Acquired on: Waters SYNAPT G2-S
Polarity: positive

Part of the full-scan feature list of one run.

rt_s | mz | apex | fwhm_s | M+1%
22 | 191.933 | 4.0e2 | 24 | -
22 | 313.879 | 3.0e2 | 16 | -
46 | 332.095 | 2.2e3 | 24 | -
51 | 123.056 | 2.2e3 | 17 | -
51 | 183.076 | 2.1e3 | 17 | -
51 | 160.097 | 2.0e3 | 20 | -
51 | 124.038 | 1.9e3 | 37 | -
51 | 186.112 | 1.8e3 | 13 | -
51 | 114.092 | 1.7e3 | 20 | -
51 | 341.104 | 1.6e3 | 13 | -
51 | 491.084 | 1.5e3 | 17 | -
51 | 148.062 | 1.5e3 | 28 | -
51 | 146.118 | 1.4e3 | 17 | -
51 | 147.076 | 1.3e3 | 17 | -
51 | 126.092 | 1.2e3 | 33 | -
51 | 151.086 | 1.2e3 | 20 | -
51 | 200.092 | 1.1e3 | 17 | -
54 | 132.988 | 2.2e3 | 20 | -
59 | 172.097 | 2.2e3 | 25 | -
59 | 347.977 | 1.8e3 | 12 | -
59 | 353.084 | 1.2e3 | 23 | -
59 | 230.139 | 1.2e3 | 16 | -
59 | 261.988 | 7.9e2 | 16 | -
59 | 171.149 | 6.4e2 | 48 | -
59 | 131.951 | 5.4e2 | 25 | -
62 | 222.073 | 2.0e3 | 16 | -
62 | 163.087 | 1.8e3 | 20 | -
62 | 197.006 | 1.6e3 | 16 | -
62 | 230.981 | 1.6e3 | 25 | -
62 | 168.029 | 1.6e3 | 20 | -
62 | 173.961 | 1.6e3 | 16 | -
62 | 194.961 | 1.1e3 | 15 | -
62 | 145.967 | 8.7e2 | 20 | -
62 | 155.951 | 7.4e2 | 25 | -
62 | 124.992 | 7.2e2 | 23 | -
62 | 121.076 | 6.6e2 | 28 | -
62 | 242.983 | 6.0e2 | 25 | -
66 | 230.102 | 1.8e3 | 23 | -
66 | 269.112 | 1.2e3 | 25 | -
66 | 236.016 | 1.1e3 | 28 | -
66 | 261.093 | 9.8e2 | 40 | -
66 | 186.992 | 7.5e2 | 25 | -
66 | 156.103 | 4.6e2 | 16 | -
66 | 408.124 | 4.6e2 | 20 | -
66 | 140.986 | 4.0e2 | 23 | -
71 | 303.070 | 2.1e3 | 23 | -
71 | 253.117 | 1.5e3 | 20 | -
71 | 213.037 | 9.5e2 | 13 | -
71 | 274.165 | 7.4e2 | 20 | -
71 | 356.170 | 5.8e2 | 25 | -
71 | 269.160 | 5.2e2 | 21 | -
74 | 167.081 | 1.5e3 | 31 | -
74 | 222.038 | 1.0e3 | 16 | -
74 | 141.959 | 7.0e2 | 48 | -
74 | 193.930 | 6.6e2 | 40 | -
74 | 201.037 | 5.3e2 | 33 | -
74 | 310.127 | 5.1e2 | 23 | -
74 | 234.039 | 3.5e2 | 23 | -
74 | 215.090 | 3.4e2 | 25 | -
79 | 136.062 | 1.9e3 | 20 | -
79 | 185.092 | 1.6e3 | 16 | -
79 | 151.062 | 1.5e3 | 20 | -
79 | 113.964 | 1.4e3 | 56 | -
79 | 169.048 | 1.2e3 | 20 | -
79 | 303.986 | 9.4e2 | 36 | -
79 | 273.058 | 7.4e2 | 40 | -
79 | 190.933 | 7.2e2 | 31 | -
79 | 215.971 | 6.0e2 | 23 | -
79 | 153.911 | 4.2e2 | 36 | -
79 | 207.075 | 3.8e2 | 23 | -
82 | 108.045 | 2.0e3 | 20 | -
82 | 104.071 | 1.8e3 | 16 | -
82 | 379.084 | 1.6e3 | 31 | -
82 | 237.017 | 1.2e3 | 12 | -
82 | 300.050 | 8.7e2 | 20 | -
82 | 242.012 | 8.3e2 | 20 | -
82 | 143.002 | 5.0e2 | 20 | -
82 | 309.080 | 4.1e2 | 31 | -
82 | 115.966 | 2.9e2 | 35 | -
82 | 164.930 | 2.9e2 | 20 | -
87 | 190.017 | 1.1e3 | 15 | -
87 | 234.085 | 7.0e2 | 23 | -
87 | 164.987 | 5.7e2 | 33 | -
87 | 294.106 | 5.0e2 | 20 | -
87 | 301.077 | 3.7e2 | 20 | -
90 | 233.113 | 2.0e3 | 15 | -
90 | 187.108 | 1.7e3 | 33 | -
90 | 140.082 | 1.5e3 | 12 | -
90 | 195.912 | 1.4e3 | 36 | -
90 | 381.017 | 1.0e3 | 20 | -
90 | 255.096 | 1.0e3 | 20 | -
90 | 182.996 | 7.7e2 | 20 | -
90 | 151.922 | 7.0e2 | 31 | -
90 | 206.043 | 6.6e2 | 15 | -
90 | 261.083 | 4.3e2 | 15 | -
90 | 117.935 | 4.2e2 | 36 | -
90 | 125.987 | 3.8e2 | 31 | -
90 | 332.096 | 3.7e2 | 20 | -
94 | 137.988 | 1.3e3 | 51 | -
94 | 413.265 | 1.0e3 | 44 | -
94 | 126.972 | 7.6e2 | 40 | -
94 | 218.929 | 6.1e2 | 28 | -
94 | 212.103 | 6.0e2 | 20 | -
94 | 159.957 | 4.8e2 | 28 | -
94 | 223.906 | 3.6e2 | 28 | -
99 | 334.112 | 2.3e3 | 40 | -
99 | 237.979 | 1.7e3 | 12 | -
99 | 129.014 | 1.6e3 | 12 | -
99 | 159.065 | 1.6e3 | 23 | -
99 | 150.029 | 9.8e2 | 12 | -
99 | 137.023 | 5.6e2 | 23 | -
99 | 100.957 | 3.3e2 | 28 | -
102 | 226.069 | 2.0e3 | 17 | -
102 | 161.071 | 1.4e3 | 32 | -
107 | 270.096 | 2.1e3 | 17 | -
110 | 197.044 | 2.2e3 | 13 | -
115 | 292.102 | 2.2e3 | 12 | -
115 | 162.091 | 2.1e3 | 17 | -
115 | 204.085 | 2.1e3 | 28 | -
115 | 199.095 | 2.1e3 | 29 | -
115 | 425.105 | 2.1e3 | 37 | -
115 | 193.098 | 2.0e3 | 20 | -
115 | 162.022 | 2.0e3 | 34 | -
115 | 288.087 | 2.0e3 | 32 | -
115 | 293.111 | 1.7e3 | 17 | -
115 | 297.093 | 1.5e3 | 29 | -
115 | 309.105 | 1.5e3 | 28 | -
119 | 212.128 | 2.0e3 | 37 | -
119 | 264.123 | 2.0e3 | 32 | -
119 | 394.113 | 1.6e3 | 41 | -
119 | 300.088 | 1.5e3 | 37 | -
119 | 121.065 | 1.4e3 | 66 | -
122 | 283.077 | 2.3e3 | 37 | -
122 | 183.065 | 2.3e3 | 41 | -
122 | 278.102 | 2.2e3 | 37 | -
122 | 191.082 | 1.7e3 | 41 | -
122 | 223.109 | 1.7e3 | 29 | -
122 | 306.097 | 1.6e3 | 54 | -
122 | 161.060 | 1.5e3 | 78 | -
122 | 285.093 | 1.5e3 | 29 | -
122 | 120.045 | 1.5e3 | 29 | -
122 | 294.133 | 1.2e3 | 37 | -
127 | 267.084 | 2.2e3 | 49 | -
127 | 304.118 | 2.1e3 | 41 | -
127 | 265.068 | 1.9e3 | 29 | -
127 | 122.060 | 1.9e3 | 29 | -
127 | 369.115 | 1.9e3 | 46 | -
127 | 169.134 | 1.8e3 | 24 | -
127 | 218.118 | 1.7e3 | 20 | -
127 | 133.065 | 1.5e3 | 54 | -
127 | 384.131 | 1.5e3 | 53 | -
127 | 427.122 | 1.4e3 | 29 | -
127 | 135.092 | 1.3e3 | 29 | -
131 | 276.123 | 2.0e3 | 46 | -
131 | 251.090 | 2.0e3 | 66 | -
131 | 396.128 | 1.8e3 | 37 | -
131 | 189.054 | 1.8e3 | 37 | -
131 | 269.099 | 1.6e3 | 44 | -
131 | 275.089 | 1.6e3 | 41 | -
131 | 323.110 | 1.5e3 | 24 | -
131 | 318.134 | 1.1e3 | 45 | -
136 | 135.081 | 2.0e3 | 45 | -
136 | 312.180 | 1.8e3 | 29 | -
139 | 139.076 | 1.8e3 | 54 | -
144 | 465.138 | 1.5e3 | 40 | -
144 | 435.124 | 1.1e3 | 20 | -
144 | 408.129 | 9.5e2 | 44 | -
144 | 453.137 | 9.2e2 | 29 | -
147 | 232.095 | 2.0e3 | 12 | -
147 | 295.152 | 1.6e3 | 100 | -
147 | 477.135 | 1.3e3 | 44 | -
147 | 443.152 | 1.1e3 | 24 | -
147 | 302.102 | 9.8e2 | 25 | -
151 | 249.074 | 2.3e3 | 49 | -
151 | 165.091 | 2.2e3 | 54 | -
151 | 189.091 | 2.1e3 | 52 | -
151 | 419.094 | 1.7e3 | 29 | -
151 | 161.096 | 1.7e3 | 44 | -
151 | 253.105 | 1.5e3 | 45 | -
151 | 179.107 | 1.3e3 | 49 | -
151 | 259.058 | 1.2e3 | 57 | -
151 | 253.142 | 1.1e3 | 17 | -
151 | 259.095 | 1.1e3 | 33 | -
151 | 128.062 | 9.5e2 | 52 | -
151 | 317.102 | 8.4e2 | 45 | -
151 | 163.112 | 8.2e2 | 57 | -
156 | 441.139 | 1.9e3 | 25 | -
156 | 373.146 | 1.6e3 | 45 | -
156 | 296.149 | 1.3e3 | 37 | -
156 | 295.115 | 1.2e3 | 40 | -
159 | 167.107 | 2.3e3 | 42 | -
159 | 371.130 | 2.2e3 | 36 | -
159 | 107.086 | 2.0e3 | 37 | -
159 | 187.110 | 1.8e3 | 29 | -
159 | 157.086 | 1.7e3 | 20 | -
159 | 195.101 | 1.6e3 | 45 | -
159 | 439.155 | 1.5e3 | 17 | -
159 | 121.102 | 1.3e3 | 54 | -
159 | 433.110 | 1.2e3 | 52 | -
159 | 237.110 | 1.2e3 | 45 | -
159 | 453.173 | 9.3e2 | 32 | -
159 | 257.082 | 9.2e2 | 29 | -
159 | 211.109 | 6.9e2 | 29 | -
164 | 137.097 | 2.3e3 | 20 | -
164 | 291.120 | 1.6e3 | 44 | -
164 | 293.137 | 1.5e3 | 64 | -
164 | 239.139 | 1.4e3 | 33 | -
164 | 290.139 | 1.2e3 | 37 | -
164 | 201.127 | 8.6e2 | 17 | -
164 | 414.269 | 8.1e2 | 85 | -
164 | 201.091 | 7.6e2 | 57 | -
164 | 175.112 | 7.3e2 | 97 | -
168 | 262.105 | 2.0e3 | 25 | -
168 | 133.102 | 1.8e3 | 62 | -
168 | 173.096 | 1.2e3 | 49 | -
168 | 193.122 | 1.2e3 | 81 | -
172 | 268.119 | 1.5e3 | 37 | -
172 | 239.125 | 1.5e3 | 37 | -
172 | 175.075 | 1.1e3 | 49 | -
172 | 159.080 | 7.6e2 | 48 | -
172 | 300.179 | 6.9e2 | 24 | -
172 | 157.101 | 6.6e2 | 25 | -
176 | 219.101 | 2.2e3 | 17 | -
176 | 297.129 | 2.1e3 | 52 | -
176 | 480.187 | 1.9e3 | 20 | -
176 | 417.116 | 9.6e2 | 32 | -
176 | 143.086 | 8.9e2 | 68 | -
180 | 427.193 | 2.1e3 | 15 | -
180 | 451.158 | 1.2e3 | 20 | -
180 | 194.118 | 1.2e3 | 37 | -
180 | 235.133 | 8.9e2 | 57 | -
180 | 131.049 | 8.0e2 | 33 | -
184 | 337.162 | 1.5e3 | 25 | -
184 | 147.079 | 1.4e3 | 52 | -
184 | 405.115 | 1.4e3 | 60 | -
184 | 367.099 | 1.3e3 | 32 | -
184 | 273.050 | 1.1e3 | 32 | -
184 | 313.107 | 9.4e2 | 41 | -
184 | 455.189 | 6.7e2 | 76 | -
184 | 147.043 | 6.5e2 | 32 | -
184 | 505.124 | 4.1e2 | 25 | -
188 | 388.232 | 2.0e3 | 20 | -
188 | 195.114 | 1.7e3 | 25 | -
188 | 252.124 | 1.7e3 | 45 | -
188 | 169.086 | 1.7e3 | 37 | -
188 | 183.065 | 9.4e2 | 33 | -
188 | 217.122 | 8.0e2 | 62 | -
188 | 263.127 | 7.8e2 | 48 | -
188 | 348.144 | 5.1e2 | 37 | -
193 | 331.136 | 2.0e3 | 35 | -
193 | 247.133 | 1.6e3 | 25 | -
193 | 286.108 | 1.2e3 | 20 | -
193 | 411.163 | 7.4e2 | 17 | -
193 | 141.019 | 5.3e2 | 45 | -
193 | 332.147 | 4.6e2 | 20 | -
196 | 353.119 | 9.3e2 | 20 | -
201 | 301.080 | 2.1e3 | 20 | -
201 | 195.065 | 1.6e3 | 25 | -
201 | 279.120 | 1.4e3 | 45 | -
201 | 374.254 | 1.4e3 | 32 | -
201 | 132.081 | 1.4e3 | 24 | -
201 | 421.147 | 1.2e3 | 41 | -
201 | 243.064 | 1.2e3 | 12 | -
201 | 155.107 | 5.0e2 | 36 | -
204 | 273.167 | 1.9e3 | 20 | -
204 | 231.100 | 1.6e3 | 28 | -
204 | 221.117 | 1.1e3 | 28 | -
204 | 287.089 | 1.1e3 | 37 | -
204 | 319.116 | 1.0e3 | 40 | -
204 | 297.167 | 8.1e2 | 32 | -
204 | 471.181 | 5.6e2 | 28 | -
204 | 123.117 | 5.3e2 | 23 | -
208 | 305.186 | 1.5e3 | 33 | -
208 | 229.141 | 1.4e3 | 28 | -
208 | 250.112 | 9.0e2 | 36 | -
208 | 300.126 | 6.1e2 | 33 | -
213 | 309.130 | 1.9e3 | 25 | -
213 | 269.136 | 1.5e3 | 15 | -
213 | 223.061 | 1.2e3 | 28 | -
213 | 435.129 | 9.8e2 | 12 | -
213 | 352.211 | 9.6e2 | 28 | -
213 | 315.123 | 7.9e2 | 56 | -
213 | 207.112 | 6.1e2 | 45 | -
213 | 331.115 | 5.8e2 | 56 | -
213 | 431.094 | 4.2e2 | 36 | -
216 | 447.196 | 2.2e3 | 16 | -
216 | 448.254 | 1.4e3 | 28 | -
216 | 225.042 | 8.5e2 | 20 | -
216 | 152.062 | 5.6e2 | 36 | -
216 | 203.143 | 3.6e2 | 77 | -
221 | 219.064 | 1.6e3 | 36 | -
221 | 271.151 | 8.8e2 | 36 | -
221 | 341.155 | 6.8e2 | 40 | -
224 | 191.106 | 1.8e3 | 16 | -
224 | 461.105 | 1.3e3 | 48 | -
224 | 365.120 | 9.6e2 | 36 | -
224 | 259.097 | 9.2e2 | 36 | -
224 | 110.976 | 9.0e2 | 16 | -
224 | 222.111 | 4.9e2 | 36 | -
224 | 307.151 | 4.8e2 | 32 | -
229 | 497.126 | 2.1e3 | 23 | -
229 | 499.116 | 1.8e3 | 12 | -
229 | 203.106 | 1.2e3 | 20 | -
229 | 401.141 | 1.0e3 | 23 | -
229 | 173.079 | 8.7e2 | 60 | -
229 | 147.044 | 4.9e2 | 20 | -
229 | 282.221 | 4.5e2 | 48 | -
233 | 477.136 | 1.6e3 | 28 | -
233 | 355.171 | 9.4e2 | 15 | -
233 | 221.115 | 5.9e2 | 23 | -
233 | 210.114 | 4.5e2 | 28 | -
233 | 109.065 | 3.8e2 | 28 | -
236 | 295.116 | 1.7e3 | 36 | -
236 | 443.153 | 1.6e3 | 32 | -
236 | 249.074 | 4.8e2 | 40 | -
236 | 241.087 | 3.9e2 | 28 | -
241 | 445.110 | 2.0e3 | 16 | -
241 | 421.110 | 2.0e3 | 15 | -
241 | 423.126 | 1.4e3 | 35 | -
241 | 317.136 | 7.6e2 | 56 | -
241 | 107.050 | 4.0e2 | 33 | -
244 | 311.146 | 2.0e3 | 16 | -
244 | 136.931 | 1.1e3 | 106 | -
244 | 130.967 | 1.0e3 | 190 | -
244 | 410.150 | 7.7e2 | 33 | -
244 | 286.109 | 7.7e2 | 25 | -
244 | 171.101 | 5.3e2 | 56 | -
244 | 453.172 | 3.8e2 | 71 | -
249 | 302.101 | 6.5e2 | 28 | -
249 | 205.049 | 5.1e2 | 25 | -
249 | 229.084 | 4.7e2 | 40 | -
249 | 299.058 | 3.6e2 | 36 | -
252 | 431.133 | 1.6e3 | 33 | -
252 | 126.972 | 1.5e3 | 210 | -
252 | 287.089 | 1.5e3 | 25 | -
252 | 326.196 | 1.4e3 | 13 | -
252 | 161.060 | 1.1e3 | 13 | -
252 | 135.117 | 8.4e2 | 20 | -
252 | 523.251 | 6.4e2 | 23 | -
252 | 138.990 | 3.9e2 | 56 | -
252 | 465.137 | 3.6e2 | 36 | -
252 | 303.080 | 3.5e2 | 56 | -
257 | 287.199 | 1.5e3 | 33 | -
257 | 473.199 | 1.4e3 | 48 | -
257 | 167.917 | 9.2e2 | 152 | -
257 | 245.082 | 7.1e2 | 56 | -
257 | 179.106 | 4.8e2 | 96 | -
257 | 115.040 | 3.0e2 | 40 | -
261 | 215.127 | 1.8e3 | 12 | -
261 | 225.124 | 6.2e2 | 40 | -
261 | 220.112 | 4.7e2 | 112 | -
264 | 167.107 | 2.1e3 | 25 | -
264 | 149.097 | 2.1e3 | 15 | -
264 | 413.141 | 1.3e3 | 32 | -
264 | 159.117 | 1.0e3 | 40 | -
264 | 138.055 | 7.5e2 | 23 | -
264 | 227.143 | 7.2e2 | 12 | -
264 | 146.060 | 5.8e2 | 23 | -
264 | 201.128 | 4.6e2 | 64 | -
264 | 233.079 | 4.5e2 | 20 | -
264 | 181.103 | 3.2e2 | 45 | -
269 | 193.121 | 2.0e3 | 16 | -
269 | 247.132 | 1.5e3 | 25 | -
269 | 173.056 | 1.5e3 | 12 | -
269 | 153.127 | 1.1e3 | 23 | -
269 | 229.154 | 6.1e2 | 40 | -
269 | 231.137 | 5.8e2 | 36 | -
269 | 145.063 | 5.8e2 | 15 | -
269 | 414.271 | 5.5e2 | 36 | -
269 | 257.118 | 4.9e2 | 48 | -
269 | 281.137 | 4.9e2 | 25 | -
269 | 123.081 | 4.9e2 | 33 | -
269 | 207.065 | 4.8e2 | 20 | -
269 | 187.127 | 3.9e2 | 76 | -
269 | 383.114 | 3.9e2 | 25 | -
269 | 263.090 | 3.6e2 | 20 | -
272 | 177.127 | 1.6e3 | 21 | -
272 | 301.162 | 1.6e3 | 25 | -
272 | 435.125 | 9.1e2 | 33 | -
272 | 203.071 | 8.9e2 | 20 | -
272 | 147.117 | 8.7e2 | 28 | -
272 | 261.113 | 8.0e2 | 12 | -
272 | 344.243 | 7.7e2 | 32 | -
272 | 245.077 | 5.1e2 | 28 | -
272 | 244.096 | 4.1e2 | 32 | -
272 | 421.110 | 3.7e2 | 23 | -
272 | 183.065 | 3.6e2 | 36 | -
272 | 139.075 | 3.1e2 | 32 | -
277 | 208.944 | 1.0e3 | 129 | -
277 | 191.940 | 7.7e2 | 140 | -
277 | 273.111 | 6.7e2 | 68 | -
281 | 227.125 | 2.2e3 | 12 | -
281 | 271.205 | 1.8e3 | 16 | -
281 | 317.211 | 1.5e3 | 20 | -
281 | 235.132 | 1.1e3 | 20 | -
281 | 387.162 | 9.5e2 | 36 | -
281 | 233.152 | 7.6e2 | 41 | -
281 | 250.900 | 6.2e2 | 77 | -
281 | 237.934 | 5.3e2 | 140 | -
281 | 259.104 | 4.9e2 | 25 | -
